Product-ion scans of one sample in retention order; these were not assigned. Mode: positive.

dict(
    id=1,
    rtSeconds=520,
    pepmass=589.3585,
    ions={589.357: 5, 587.549: 5, 571.346: 6, 529.338: 5, 438.294: 13, 437.290: 42, 409.296: 19, 342.308: 21, 341.305: 100, 267.269: 7, 213.039: 4, 172.032: 6, 171.029: 67, 117.055: 4}
)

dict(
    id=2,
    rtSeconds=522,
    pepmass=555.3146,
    ions={555.313: 43, 553.258: 4, 435.277: 6, 342.309: 33, 341.306: 100, 339.291: 6, 285.279: 9, 265.249: 4, 215.017: 42, 171.028: 3, 135.119: 5, 123.117: 3, 109.102: 6, 97.100: 4}
)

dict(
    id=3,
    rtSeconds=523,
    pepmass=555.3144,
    ions={555.314: 28, 343.311: 3, 342.309: 27, 341.306: 100, 285.279: 6, 267.270: 3, 215.017: 33, 109.102: 3, 95.086: 2, 85.103: 2}
)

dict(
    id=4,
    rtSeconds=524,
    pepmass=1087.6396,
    ions={557.323: 6, 556.317: 31, 555.315: 100, 342.309: 6, 341.306: 21, 215.016: 20}
)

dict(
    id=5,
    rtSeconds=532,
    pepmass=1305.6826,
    ions={771.341: 3, 517.328: 6, 516.325: 28, 515.322: 100, 455.301: 3, 438.294: 3, 437.290: 10, 383.316: 2, 342.308: 5, 341.306: 24, 267.268: 5}
)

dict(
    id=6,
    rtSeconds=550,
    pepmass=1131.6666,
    ions={597.327: 8, 558.336: 33, 557.332: 100, 498.312: 6, 497.311: 22, 455.302: 8, 438.293: 10, 437.290: 51, 384.319: 8, 383.316: 34, 341.306: 19, 267.269: 11, 231.048: 5, 213.038: 8}
)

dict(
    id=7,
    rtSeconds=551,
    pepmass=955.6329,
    ions={599.333: 6, 598.327: 32, 597.324: 100, 497.347: 2, 405.299: 6, 384.318: 5, 383.316: 14, 215.016: 12}
)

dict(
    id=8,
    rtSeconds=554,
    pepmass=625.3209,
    ions={623.032: 26, 622.029: 100, 558.017: 4, 541.009: 2, 540.006: 11, 477.990: 4, 475.994: 3, 455.988: 2, 393.969: 3}
)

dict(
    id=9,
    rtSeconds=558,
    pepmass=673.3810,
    ions={613.363: 8, 438.294: 8, 437.289: 16, 409.296: 5, 383.319: 17, 342.310: 26, 341.306: 100, 267.268: 5, 214.042: 7, 213.040: 44, 185.043: 6, 171.030: 5, 159.065: 11, 117.055: 13}
)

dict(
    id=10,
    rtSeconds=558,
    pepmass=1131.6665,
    ions={619.310: 2, 598.329: 3, 597.325: 7, 559.335: 2, 558.339: 8, 557.334: 33, 556.320: 2, 555.315: 4, 385.320: 4, 384.319: 26, 383.316: 100, 267.269: 2, 213.040: 3}
)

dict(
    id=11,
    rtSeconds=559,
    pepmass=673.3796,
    ions={613.359: 5, 438.296: 6, 437.290: 26, 409.293: 10, 383.317: 24, 342.309: 20, 341.306: 100, 267.269: 5, 214.043: 6, 213.040: 43, 185.044: 9, 171.031: 7, 159.065: 13, 117.055: 16}
)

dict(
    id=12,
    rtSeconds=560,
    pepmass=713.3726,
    ions={713.372: 84, 653.351: 4, 598.330: 4, 597.327: 10, 555.315: 10, 384.320: 9, 383.316: 30, 373.074: 4, 341.306: 7, 332.068: 13, 331.064: 100, 289.054: 3, 267.269: 4, 243.048: 3}
)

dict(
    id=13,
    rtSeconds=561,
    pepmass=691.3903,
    ions={438.297: 5, 437.288: 15, 385.325: 6, 384.322: 22, 383.317: 100, 342.309: 10, 341.306: 50, 267.269: 9, 213.041: 16, 171.030: 13, 159.065: 13, 117.055: 18, 95.086: 4, 85.101: 4}
)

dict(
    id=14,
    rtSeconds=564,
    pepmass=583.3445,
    ions={583.345: 100, 541.346: 3, 496.331: 2, 495.332: 5, 370.342: 4, 369.338: 9, 342.314: 3, 341.304: 14, 244.051: 3, 243.049: 12}
)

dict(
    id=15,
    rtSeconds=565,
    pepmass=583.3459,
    ions={583.345: 100, 558.014: 1, 541.331: 1, 369.335: 4, 342.308: 4, 341.307: 13, 244.053: 2, 243.049: 15, 215.015: 2}
)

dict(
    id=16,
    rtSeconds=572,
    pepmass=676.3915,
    ions={437.288: 7, 384.320: 24, 383.316: 100, 341.306: 9, 333.081: 14, 273.061: 11, 267.268: 8, 245.066: 10, 231.049: 11, 213.039: 49, 203.053: 6, 171.029: 7, 159.066: 26, 117.055: 16}
)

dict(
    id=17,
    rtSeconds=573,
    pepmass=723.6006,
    ions={723.602: 100}
)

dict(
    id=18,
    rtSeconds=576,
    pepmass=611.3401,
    ions={611.341: 100, 551.328: 4, 383.322: 5, 342.302: 6, 341.306: 34, 271.043: 30}
)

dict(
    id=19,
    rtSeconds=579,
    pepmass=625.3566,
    ions={625.356: 9, 623.032: 24, 622.029: 100, 558.017: 4, 541.009: 3, 540.006: 11, 477.989: 4, 475.993: 3, 393.972: 3}
)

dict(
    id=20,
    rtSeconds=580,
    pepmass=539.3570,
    ions={539.356: 100, 537.305: 2, 480.340: 4, 479.334: 11, 283.285: 2, 282.279: 4, 255.084: 8, 117.055: 7}
)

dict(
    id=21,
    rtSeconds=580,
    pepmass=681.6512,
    ions={664.636: 7, 663.633: 6, 647.643: 11, 646.633: 34, 645.630: 82, 382.384: 27, 381.382: 100, 365.363: 8, 364.359: 24, 283.114: 4, 279.117: 5, 100.111: 10}
)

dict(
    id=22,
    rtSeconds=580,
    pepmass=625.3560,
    ions={623.032: 25, 622.029: 100, 558.016: 4, 540.006: 11, 477.989: 4, 475.994: 2, 393.971: 3}
)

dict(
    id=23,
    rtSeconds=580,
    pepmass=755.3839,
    ions={755.384: 93, 597.319: 10, 471.109: 5, 423.312: 9, 383.318: 16, 375.078: 9, 374.076: 18, 373.073: 100, 257.027: 17, 215.015: 9, 184.075: 13}
)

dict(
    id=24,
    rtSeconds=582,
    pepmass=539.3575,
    ions={539.356: 100, 537.306: 8, 480.342: 7, 479.330: 11, 311.293: 6, 299.308: 7, 295.149: 5, 283.267: 6, 282.280: 16, 255.087: 21, 117.054: 10}
)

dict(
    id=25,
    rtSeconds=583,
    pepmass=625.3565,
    ions={625.356: 28, 623.031: 25, 622.029: 100, 558.018: 5, 541.009: 2, 540.007: 12, 477.992: 5, 475.992: 3, 455.988: 3, 393.971: 3, 341.306: 4, 285.059: 5}
)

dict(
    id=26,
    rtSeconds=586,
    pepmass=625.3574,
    ions={623.032: 23, 622.029: 100, 558.018: 4, 541.011: 2, 540.006: 11, 477.989: 5, 475.995: 3, 393.970: 3}
)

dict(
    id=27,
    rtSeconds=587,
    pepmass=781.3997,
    ions={779.580: 5, 778.574: 15, 777.567: 12, 438.339: 4, 437.322: 18, 383.314: 9, 365.106: 9, 343.316: 4, 342.310: 28, 341.305: 100, 213.040: 4, 184.073: 13, 172.034: 4, 171.030: 24}
)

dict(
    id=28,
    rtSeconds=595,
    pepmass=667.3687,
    ions={667.366: 57, 434.333: 9, 433.327: 16, 412.353: 29, 411.347: 84, 365.094: 8, 258.033: 6, 257.027: 100, 215.015: 8, 95.086: 7, 85.104: 7}
)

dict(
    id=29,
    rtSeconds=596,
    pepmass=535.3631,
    ions={535.359: 100, 366.108: 3, 365.104: 21, 282.278: 9, 203.051: 10}
)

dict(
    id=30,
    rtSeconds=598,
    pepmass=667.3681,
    ions={667.366: 58, 625.351: 3, 607.369: 3, 579.343: 3, 451.343: 3, 434.332: 4, 433.332: 10, 412.349: 9, 411.347: 25, 258.029: 11, 257.027: 100, 215.018: 8, 151.000: 4}
)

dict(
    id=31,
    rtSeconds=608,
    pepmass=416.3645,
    ions={416.366: 29, 191.109: 17, 177.091: 3, 153.084: 4, 153.052: 4, 152.080: 19, 151.075: 100, 150.068: 27, 150.027: 4, 149.023: 68, 123.082: 5}
)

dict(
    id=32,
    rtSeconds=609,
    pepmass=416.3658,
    ions={416.367: 16, 321.169: 5, 191.107: 6, 167.029: 4, 152.080: 17, 151.076: 70, 150.065: 11, 150.028: 5, 149.024: 100}
)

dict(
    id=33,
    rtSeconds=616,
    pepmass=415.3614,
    ions={205.122: 9, 192.109: 3, 191.106: 19, 177.091: 29, 173.097: 2, 165.091: 4, 163.077: 3, 152.080: 8, 151.075: 100, 150.069: 4, 149.096: 4, 149.023: 8, 135.082: 2, 123.080: 5}
)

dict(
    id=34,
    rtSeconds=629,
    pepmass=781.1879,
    ions={781.187: 90, 373.096: 4, 361.027: 4, 360.025: 5, 359.028: 6, 357.069: 10, 356.072: 7, 355.069: 12, 301.063: 4, 299.066: 6, 285.006: 6, 223.066: 4, 185.078: 6, 184.074: 100}
)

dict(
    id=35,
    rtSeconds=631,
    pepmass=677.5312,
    ions={677.533: 100, 675.519: 3, 425.401: 1, 396.274: 1, 395.279: 2, 365.109: 3, 340.255: 1, 339.254: 5, 203.054: 1, 184.072: 4}
)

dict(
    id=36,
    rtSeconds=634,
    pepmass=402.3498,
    ions={402.350: 41, 192.114: 3, 191.107: 6, 178.095: 9, 177.091: 60, 163.076: 9, 150.068: 13, 149.057: 3, 138.067: 38, 137.059: 100, 136.052: 30, 121.064: 4, 109.065: 4, 108.058: 3}
)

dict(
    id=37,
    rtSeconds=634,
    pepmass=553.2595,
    ions={551.633: 46, 550.630: 100, 425.336: 16, 424.332: 41, 298.350: 4, 158.036: 3}
)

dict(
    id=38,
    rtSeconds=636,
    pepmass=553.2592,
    ions={551.632: 49, 550.630: 100, 425.335: 5, 424.333: 17, 298.346: 3, 262.253: 3}
)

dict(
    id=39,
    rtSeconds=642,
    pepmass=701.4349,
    ions={701.431: 96, 699.495: 5, 698.990: 6, 673.494: 6, 367.112: 5, 366.112: 18, 365.106: 100, 203.055: 22, 185.042: 7}
)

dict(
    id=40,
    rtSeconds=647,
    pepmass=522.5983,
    ions={522.598: 100}
)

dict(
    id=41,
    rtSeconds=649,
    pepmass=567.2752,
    ions={565.610: 3, 564.608: 4, 564.382: 2, 440.350: 3, 439.348: 35, 438.347: 100, 327.341: 6, 311.314: 5, 310.312: 12, 299.308: 3, 283.282: 2, 282.277: 14, 281.297: 4, 172.050: 7}
)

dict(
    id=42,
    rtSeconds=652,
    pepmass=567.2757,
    ions={565.577: 3, 564.606: 5, 440.350: 5, 439.353: 29, 438.348: 100, 365.108: 4, 327.338: 4, 311.317: 4, 310.309: 16, 309.323: 3, 299.309: 3, 283.283: 4, 282.279: 23, 172.051: 7}
)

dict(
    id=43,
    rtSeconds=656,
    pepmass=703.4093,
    ions={703.415: 11, 701.418: 5, 672.383: 12, 671.380: 30, 645.373: 6, 366.108: 21, 365.108: 100, 277.062: 4, 203.054: 17, 185.042: 8}
)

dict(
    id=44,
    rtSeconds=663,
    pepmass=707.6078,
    ions={707.606: 100, 705.576: 1, 705.528: 1, 365.108: 4}
)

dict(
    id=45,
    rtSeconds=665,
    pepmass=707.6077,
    ions={707.607: 100, 705.589: 4, 366.108: 1, 365.106: 4, 203.053: 1, 101.074: 1}
)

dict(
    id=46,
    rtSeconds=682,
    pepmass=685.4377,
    ions={685.436: 100, 683.433: 2, 630.384: 2, 629.373: 11, 573.301: 1, 498.286: 2, 497.280: 3, 441.208: 1, 423.208: 2, 384.332: 1, 365.104: 1, 361.256: 1}
)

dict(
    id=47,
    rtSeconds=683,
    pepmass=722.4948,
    ions={686.440: 10, 685.439: 25, 664.458: 8, 663.454: 33, 608.399: 44, 607.391: 82, 553.330: 9, 552.330: 45, 551.328: 100, 496.270: 29, 495.267: 79, 440.208: 9, 439.203: 27, 383.147: 9}
)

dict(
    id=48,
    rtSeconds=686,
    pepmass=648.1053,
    ions={648.109: 100, 645.493: 10, 645.435: 10, 365.109: 16}
)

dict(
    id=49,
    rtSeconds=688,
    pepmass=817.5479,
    ions={817.545: 95, 815.661: 4, 626.521: 15, 625.520: 24, 605.543: 5, 604.538: 24, 603.535: 68, 345.277: 3, 265.255: 6, 247.241: 4, 216.018: 6, 215.017: 100, 169.011: 4, 149.133: 4}
)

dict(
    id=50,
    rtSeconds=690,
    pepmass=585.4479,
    ions={585.449: 100, 529.386: 4}
)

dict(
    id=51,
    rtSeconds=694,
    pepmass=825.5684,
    ions={825.572: 100, 823.882: 12, 823.554: 8, 639.495: 6, 513.303: 7, 485.274: 14, 341.308: 10, 314.275: 5, 313.274: 14}
)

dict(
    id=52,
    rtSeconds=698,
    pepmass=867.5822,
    ions={867.583: 100, 639.493: 4, 557.312: 3, 556.317: 10, 555.315: 40, 529.289: 3, 528.286: 11, 527.283: 42, 342.311: 5, 341.307: 21, 314.278: 3, 313.276: 21, 257.250: 2, 215.017: 3}
)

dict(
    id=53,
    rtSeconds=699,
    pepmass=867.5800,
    ions={867.582: 100, 640.507: 1, 639.497: 2, 557.319: 1, 556.316: 3, 555.317: 7, 528.287: 3, 527.282: 9, 342.306: 1, 341.305: 6, 314.279: 1, 313.274: 9}
)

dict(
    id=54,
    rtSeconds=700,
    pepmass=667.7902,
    ions={667.789: 100, 665.555: 4, 665.414: 5, 664.554: 11, 365.111: 6, 312.299: 12, 311.293: 31, 283.264: 7, 181.084: 4}
)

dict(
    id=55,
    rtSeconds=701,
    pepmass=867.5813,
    ions={867.581: 100, 557.324: 1, 556.319: 2, 555.313: 9, 529.286: 1, 528.287: 2, 527.284: 8, 342.310: 3, 341.306: 7, 314.277: 1, 313.274: 8, 313.230: 1, 215.018: 1}
)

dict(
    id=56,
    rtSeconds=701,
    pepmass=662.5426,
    ions={662.543: 100, 660.534: 1, 659.521: 4, 377.269: 2, 341.309: 2, 321.240: 3, 311.297: 3}
)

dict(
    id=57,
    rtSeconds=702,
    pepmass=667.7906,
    ions={667.790: 100, 665.561: 17, 664.548: 22, 365.114: 5, 312.294: 6, 311.295: 41, 283.264: 4}
)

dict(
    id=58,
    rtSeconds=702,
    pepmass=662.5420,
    ions={662.542: 100, 660.521: 2, 659.528: 2, 495.264: 1, 377.265: 2, 341.311: 1, 321.240: 4, 311.296: 1}
)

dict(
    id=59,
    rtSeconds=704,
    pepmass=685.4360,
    ions={685.436: 100}
)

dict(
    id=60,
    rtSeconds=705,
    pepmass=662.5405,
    ions={662.541: 83, 609.402: 5, 608.392: 18, 607.391: 54, 552.332: 31, 551.328: 70, 496.270: 28, 495.267: 100, 440.211: 8, 439.204: 30, 377.265: 10, 322.243: 5, 321.240: 22, 311.291: 10}
)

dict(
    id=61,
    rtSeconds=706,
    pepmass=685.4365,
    ions={685.436: 100}
)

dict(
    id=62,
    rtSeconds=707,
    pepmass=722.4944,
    ions={686.441: 25, 685.436: 100, 665.461: 2, 664.458: 9, 663.454: 21, 609.398: 2, 608.394: 11, 607.391: 26, 552.332: 10, 551.329: 24, 496.270: 6, 495.266: 20, 439.205: 3}
)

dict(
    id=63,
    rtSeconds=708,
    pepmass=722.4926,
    ions={686.440: 25, 685.437: 100, 665.462: 2, 664.458: 10, 663.455: 23, 609.396: 2, 608.396: 13, 607.392: 30, 552.333: 12, 551.330: 31, 496.270: 7, 495.267: 24, 439.204: 5}
)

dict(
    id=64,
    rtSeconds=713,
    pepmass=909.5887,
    ions={909.592: 100, 906.600: 1, 598.328: 11, 597.324: 37, 571.300: 3, 570.296: 13, 569.295: 42, 509.311: 1, 481.279: 2, 342.315: 3, 341.305: 15, 314.280: 4, 313.272: 12, 257.026: 3}
)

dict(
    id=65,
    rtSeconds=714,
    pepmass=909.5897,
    ions={909.590: 100, 906.936: 1, 849.572: 1, 599.330: 1, 598.328: 4, 597.326: 12, 571.294: 1, 570.298: 4, 569.294: 14, 509.272: 1, 342.307: 1, 341.306: 5, 314.276: 2, 313.274: 6}
)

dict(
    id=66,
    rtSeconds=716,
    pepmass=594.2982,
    ions={341.306: 11, 328.342: 5, 327.335: 34, 311.317: 22, 310.311: 100, 309.327: 16}
)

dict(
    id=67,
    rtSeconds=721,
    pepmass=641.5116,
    ions={641.512: 100, 638.606: 6, 311.298: 6, 284.267: 3, 283.265: 8}
)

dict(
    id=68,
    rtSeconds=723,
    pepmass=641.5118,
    ions={641.512: 100, 639.396: 7, 638.606: 8, 311.296: 10, 284.264: 4, 283.265: 16, 237.113: 5, 101.073: 5}
)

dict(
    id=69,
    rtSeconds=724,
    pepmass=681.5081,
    ions={681.511: 73, 616.500: 35, 615.498: 100, 608.393: 9, 607.375: 6, 599.512: 8, 496.271: 6, 495.268: 7, 399.246: 8, 377.269: 9}
)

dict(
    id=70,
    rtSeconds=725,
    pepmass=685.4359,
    ions={685.437: 100, 683.515: 7, 683.441: 2, 683.357: 2, 682.513: 13, 681.508: 2, 617.510: 3, 616.499: 12, 615.495: 33}
)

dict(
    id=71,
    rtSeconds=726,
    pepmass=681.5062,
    ions={681.508: 100, 622.491: 5, 621.472: 5, 616.501: 27, 615.498: 57, 600.504: 5, 599.512: 9, 551.341: 7, 495.266: 9, 399.254: 9, 381.298: 11, 377.270: 11, 337.276: 5}
)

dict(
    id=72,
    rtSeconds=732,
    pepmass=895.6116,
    ions={895.613: 100, 558.326: 2, 557.323: 5, 556.318: 26, 555.315: 80, 467.307: 2, 342.311: 9, 341.305: 36, 285.280: 2, 215.017: 3}
)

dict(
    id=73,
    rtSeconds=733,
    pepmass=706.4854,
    ions={706.483: 76, 704.555: 56, 704.483: 3, 703.548: 100, 703.412: 4, 644.530: 5, 643.524: 10, 642.524: 3, 641.516: 10, 420.286: 4, 419.282: 10, 365.102: 7, 322.246: 3, 321.241: 14}
)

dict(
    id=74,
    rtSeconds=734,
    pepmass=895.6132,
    ions={895.614: 100, 557.322: 3, 556.318: 18, 555.315: 65, 342.310: 7, 341.306: 30, 215.016: 2}
)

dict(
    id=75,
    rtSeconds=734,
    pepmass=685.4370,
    ions={685.437: 100, 683.639: 2, 629.508: 2}
)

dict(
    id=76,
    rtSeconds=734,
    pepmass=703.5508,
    ions={703.549: 100, 701.543: 2, 700.464: 4, 645.543: 2, 644.520: 3, 643.527: 11, 438.286: 2, 419.277: 10, 397.295: 3, 383.315: 3, 375.455: 2, 322.242: 6, 321.239: 13}
)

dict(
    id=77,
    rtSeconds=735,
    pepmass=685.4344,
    ions={685.658: 3, 685.611: 6, 685.437: 100}
)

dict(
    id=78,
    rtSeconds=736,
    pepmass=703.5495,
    ions={703.550: 100, 701.568: 4, 700.461: 5, 644.530: 5, 643.526: 7, 621.544: 4, 419.273: 5, 383.317: 4, 321.239: 19}
)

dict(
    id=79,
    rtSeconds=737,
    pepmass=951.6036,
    ions={951.604: 100, 895.615: 5, 639.334: 3, 611.306: 4, 599.332: 5, 598.332: 9, 597.325: 29, 570.299: 16, 569.297: 40, 383.314: 7, 355.286: 11, 341.298: 3, 313.274: 3, 257.027: 4}
)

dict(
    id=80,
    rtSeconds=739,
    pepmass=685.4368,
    ions={685.435: 100, 683.522: 12, 683.436: 4, 667.503: 3, 666.519: 3, 665.513: 11, 650.524: 4, 640.536: 2, 639.535: 4, 219.063: 6}
)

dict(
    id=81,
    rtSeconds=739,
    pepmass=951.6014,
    ions={951.602: 100, 949.703: 4, 895.610: 5, 717.560: 3, 598.332: 11, 597.327: 28, 570.297: 14, 569.294: 32, 383.312: 5, 355.285: 5, 313.281: 4}
)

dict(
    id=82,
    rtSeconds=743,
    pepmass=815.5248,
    ions={815.527: 100, 813.628: 10, 641.514: 15, 579.532: 8, 330.243: 6, 329.246: 25, 302.215: 10, 301.210: 23, 236.999: 29, 190.993: 10, 176.977: 7, 147.003: 38, 119.008: 8, 104.992: 7}
)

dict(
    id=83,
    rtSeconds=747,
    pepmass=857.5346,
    ions={857.537: 77, 731.537: 23, 716.514: 20, 715.514: 41, 641.507: 40, 619.527: 19, 580.539: 22, 579.537: 37, 403.281: 14, 375.248: 15, 330.248: 21, 329.244: 69, 301.213: 100, 279.010: 22}
)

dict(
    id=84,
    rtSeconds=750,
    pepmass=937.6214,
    ions={937.623: 100, 599.331: 7, 598.329: 29, 597.325: 76, 555.320: 2, 509.304: 3, 342.311: 6, 341.307: 29, 257.026: 4}
)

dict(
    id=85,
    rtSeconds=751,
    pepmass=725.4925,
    ions={725.497: 100, 723.573: 8, 722.560: 7, 687.432: 9, 686.440: 29, 685.438: 81, 591.494: 19, 158.964: 5}
)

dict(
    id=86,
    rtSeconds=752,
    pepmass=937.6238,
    ions={937.624: 100, 877.607: 1, 599.334: 2, 598.328: 12, 597.325: 32, 537.302: 1, 509.304: 1, 381.302: 1, 342.311: 3, 341.307: 12}
)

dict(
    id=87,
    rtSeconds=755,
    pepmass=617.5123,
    ions={617.513: 100, 558.021: 8, 540.012: 22, 477.987: 10, 475.992: 7, 455.985: 6, 331.959: 6}
)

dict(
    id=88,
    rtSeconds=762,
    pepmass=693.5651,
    ions={693.565: 100, 693.424: 1}
)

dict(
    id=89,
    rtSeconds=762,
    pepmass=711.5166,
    ions={645.537: 10, 644.529: 54, 643.530: 100}
)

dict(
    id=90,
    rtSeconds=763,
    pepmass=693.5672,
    ions={693.565: 100, 691.501: 1}
)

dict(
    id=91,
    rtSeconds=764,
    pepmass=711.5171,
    ions={645.539: 11, 644.533: 39, 643.529: 100, 90.979: 4}
)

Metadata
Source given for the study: food metagenome
MS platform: maXis
Method: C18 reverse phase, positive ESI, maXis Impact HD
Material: beverage
Extract: ethanol-water
Data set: GFOP - Food - Plate1-26;28
MassIVE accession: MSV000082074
